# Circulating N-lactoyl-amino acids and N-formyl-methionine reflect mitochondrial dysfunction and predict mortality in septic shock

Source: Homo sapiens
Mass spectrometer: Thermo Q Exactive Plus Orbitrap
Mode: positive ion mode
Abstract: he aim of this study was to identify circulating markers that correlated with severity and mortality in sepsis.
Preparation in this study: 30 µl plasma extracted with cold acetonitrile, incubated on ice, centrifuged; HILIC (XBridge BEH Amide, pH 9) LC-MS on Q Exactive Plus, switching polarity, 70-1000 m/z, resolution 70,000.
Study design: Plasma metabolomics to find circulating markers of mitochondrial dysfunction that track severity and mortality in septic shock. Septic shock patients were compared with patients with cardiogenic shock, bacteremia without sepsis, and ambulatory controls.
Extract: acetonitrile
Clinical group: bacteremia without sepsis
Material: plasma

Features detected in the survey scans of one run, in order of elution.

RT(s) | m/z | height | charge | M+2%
329 | 822.778 | 5.7e5 | - | -
329 | 864.713 | 4.0e5 | - | -
329 | 824.778 | 3.7e5 | - | -
329 | 960.690 | 3.6e5 | - | -
329 | 586.812 | 2.8e5 | - | -
329 | 98.926 | 2.3e5 | - | -
329 | 687.725 | 2.3e5 | - | -
329 | 109.917 | 2.2e5 | - | -
329 | 728.800 | 2.0e5 | - | -
329 | 922.753 | 2.0e5 | - | -
329 | 416.855 | 2.0e5 | - | -
329 | 768.714 | 1.9e5 | - | -
329 | 432.851 | 1.7e5 | - | -
329 | 124.923 | 1.6e5 | - | -
329 | 236.903 | 1.5e5 | - | -
329 | 308.849 | 1.5e5 | - | -
329 | 123.920 | 1.4e5 | - | -
329 | 222.899 | 1.3e5 | - | -
329 | 138.931 | 1.2e5 | - | -
329 | 315.879 | 1.2e5 | - | -
329 | 83.222 | 1.1e5 | - | -
329 | 377.087 | 1.0e5 | - | -
330 | 403.931 | 1.4e6 | - | -
330 | 469.027 | 9.7e5 | - | -
330 | 245.933 | 7.7e5 | - | -
330 | 567.004 | 6.5e5 | - | -
330 | 405.929 | 4.4e5 | - | -
330 | 265.035 | 4.3e5 | - | -
330 | 501.908 | 4.1e5 | - | -
330 | 697.861 | 3.8e5 | - | -
330 | 599.884 | 3.6e5 | - | -
330 | 393.115 | 3.2e5 | - | -
330 | 307.952 | 3.0e5 | - | -
330 | 431.071 | 2.8e5 | - | -
330 | 372.186 | 2.5e5 | - | -
330 | 343.910 | 2.4e5 | - | -
330 | 138.933 | 2.4e5 | - | -
330 | 405.910 | 2.2e5 | - | -
330 | 363.011 | 1.9e5 | - | -
330 | 443.866 | 1.9e5 | - | -
330 | 753.827 | 1.9e5 | - | -
330 | 176.886 | 1.7e5 | - | -
330 | 471.025 | 1.7e5 | - | -
330 | 601.883 | 1.4e5 | - | -
330 | 121.916 | 8.5e4 | - | -
332 | 295.980 | 1.4e6 | - | -
332 | 658.861 | 1.4e6 | 1 | 52
332 | 557.874 | 1.4e6 | 1 | 36
332 | 268.952 | 1.3e6 | - | -
332 | 459.897 | 1.3e6 | - | -
332 | 393.957 | 1.2e6 | - | -
332 | 396.967 | 1.1e6 | - | -
332 | 655.851 | 1.1e6 | - | -
332 | 319.910 | 8.3e5 | - | -
332 | 687.888 | 8.1e5 | - | -
332 | 404.866 | 7.1e5 | - | -
332 | 464.905 | 6.3e5 | - | -
332 | 589.910 | 6.1e5 | - | -
332 | 401.855 | 5.5e5 | - | -
332 | 690.898 | 5.2e5 | - | -
332 | 292.970 | 5.0e5 | - | -
332 | 390.947 | 4.6e5 | - | -
332 | 657.852 | 4.6e5 | - | -
332 | 395.955 | 4.4e5 | - | -
332 | 491.934 | 4.3e5 | - | -
332 | 461.895 | 4.3e5 | - | -
332 | 592.921 | 4.1e5 | - | -
332 | 756.838 | 3.6e5 | - | -
332 | 114.055 | 3.4e5 | - | -
332 | 502.843 | 3.2e5 | - | -
332 | 324.918 | 3.1e5 | - | -
332 | 698.796 | 3.0e5 | - | -
332 | 366.911 | 3.0e5 | - | -
332 | 297.978 | 2.9e5 | - | -
332 | 689.887 | 2.9e5 | - | -
332 | 406.864 | 2.8e5 | - | -
332 | 796.773 | 2.8e5 | - | -
332 | 368.926 | 2.7e5 | - | -
332 | 172.973 | 2.6e5 | - | -
332 | 398.965 | 2.5e5 | - | -
332 | 684.877 | 2.3e5 | - | -
332 | 562.863 | 2.1e5 | - | -
332 | 758.838 | 2.0e5 | - | -
332 | 189.123 | 1.9e5 | - | -
332 | 518.874 | 1.8e5 | - | -
332 | 247.931 | 1.7e5 | - | -
332 | 226.941 | 1.6e5 | - | -
332 | 854.814 | 1.6e5 | - | -
332 | 559.853 | 1.2e5 | - | -
332 | 223.931 | 1.1e5 | - | -
332 | 597.809 | 9.9e4 | - | -
332 | 515.863 | 9.9e4 | - | -
332 | 94.925 | 9.5e4 | - | -
333 | 298.990 | 1.1e6 | - | -
333 | 322.920 | 1.1e6 | - | -
333 | 224.943 | 7.1e5 | - | -
333 | 425.001 | 4.3e5 | - | -
333 | 221.933 | 3.8e5 | - | -
333 | 306.889 | 2.6e5 | - | -
333 | 499.833 | 2.5e5 | - | -
333 | 176.882 | 2.4e5 | - | -
333 | 387.045 | 2.4e5 | - | -
333 | 321.908 | 2.0e5 | - | -
333 | 303.879 | 1.7e5 | - | -
333 | 600.819 | 1.7e5 | - | -
333 | 363.900 | 1.5e5 | - | -
333 | 695.784 | 1.5e5 | - | -
333 | 362.855 | 1.4e5 | - | -
333 | 504.841 | 1.4e5 | - | -
333 | 354.957 | 1.3e5 | - | -
333 | 420.897 | 1.1e5 | - | -
333 | 359.845 | 8.1e4 | - | -
334 | 208.048 | 1.4e6 | 1 | -
334 | 343.981 | 1.3e6 | - | -
334 | 305.965 | 8.1e5 | - | -
334 | 152.022 | 5.9e5 | - | -
334 | 209.986 | 5.8e5 | - | -
334 | 308.984 | 5.3e5 | - | -
334 | 213.005 | 3.9e5 | - | -
334 | 441.958 | 3.3e5 | - | -
334 | 367.150 | 3.0e5 | - | -
334 | 403.943 | 2.8e5 | - | -
334 | 539.935 | 2.8e5 | - | -
334 | 349.089 | 2.5e5 | - | -
334 | 345.979 | 2.4e5 | - | -
334 | 405.106 | 1.8e5 | - | -
334 | 328.160 | 1.7e5 | - | -
334 | 269.109 | 9.7e4 | - | -
335 | 193.037 | 1.4e6 | - | -
335 | 377.027 | 1.2e6 | - | -
335 | 475.005 | 4.1e5 | - | -
335 | 155.082 | 1.3e5 | - | -
335 | 136.916 | 1.1e5 | - | -
335 | 154.063 | 1.0e5 | - | -
336 | 307.102 | 8.3e5 | - | -
336 | 405.078 | 3.2e5 | - | -
336 | 414.762 | 1.3e5 | - | -
336 | 391.284 | 1.1e5 | - | -
337 | 314.787 | 8.8e5 | - | -
337 | 232.842 | 7.2e5 | - | -
337 | 208.118 | 6.7e5 | - | -
337 | 298.045 | 5.2e5 | - | -
337 | 276.831 | 4.9e5 | - | -
337 | 412.764 | 3.0e5 | - | -
337 | 316.785 | 2.8e5 | - | -
337 | 156.017 | 2.8e5 | - | -
337 | 242.967 | 2.7e5 | - | -
337 | 193.973 | 2.1e5 | - | -
337 | 210.122 | 1.9e5 | - | -
337 | 115.029 | 1.6e5 | - | -
337 | 326.030 | 1.5e5 | - | -
337 | 378.786 | 1.4e5 | - | -
337 | 111.055 | 1.2e5 | - | -
337 | 272.977 | 9.0e4 | - | -
337 | 476.762 | 8.7e4 | - | -
337 | 301.970 | 7.4e4 | - | -
339 | 370.230 | 1.2e6 | - | -
339 | 203.087 | 1.0e6 | - | -
339 | 197.975 | 7.2e5 | - | -
339 | 379.286 | 5.6e5 | - | -
339 | 376.788 | 4.3e5 | - | -
339 | 293.954 | 3.5e5 | - | -
339 | 178.951 | 3.2e5 | - | -
339 | 288.074 | 3.1e5 | - | -
339 | 76.078 | 2.7e5 | - | -
339 | 100.076 | 2.6e5 | - | -
339 | 414.743 | 2.0e5 | - | -
339 | 476.744 | 1.9e5 | - | -
339 | 234.840 | 1.9e5 | - | -
339 | 213.063 | 1.8e5 | - | -
339 | 77.073 | 1.7e5 | - | -
339 | 278.829 | 1.5e5 | - | -
339 | 370.753 | 1.5e5 | - | -
339 | 134.129 | 1.5e5 | - | -
339 | 576.699 | 1.1e5 | - | -
339 | 135.080 | 9.0e4 | - | -
339 | 123.055 | 7.4e4 | - | -
340 | 258.118 | 3.7e5 | - | -
340 | 175.108 | 3.0e5 | - | -
340 | 124.087 | 2.6e5 | - | -
340 | 229.118 | 2.3e5 | - | -
340 | 392.967 | 1.6e5 | - | -
340 | 223.081 | 1.1e5 | - | -
341 | 163.110 | 8.4e5 | - | -
341 | 172.166 | 7.9e5 | - | -
341 | 118.086 | 6.8e5 | - | -
341 | 237.181 | 6.2e5 | - | -
341 | 246.237 | 5.6e5 | - | -
341 | 355.011 | 4.2e5 | - | -
341 | 152.141 | 3.8e5 | - | -
341 | 103.039 | 3.5e5 | - | -
341 | 111.148 | 3.1e5 | - | -
341 | 116.107 | 2.6e5 | - | -
341 | 146.081 | 1.3e5 | - | -
341 | 78.080 | 1.2e5 | - | -
341 | 125.071 | 1.1e5 | - | -
341 | 100.112 | 9.0e4 | - | -
342 | 144.102 | 9.4e5 | - | -
342 | 229.155 | 7.8e5 | - | -
342 | 84.081 | 3.1e5 | - | -
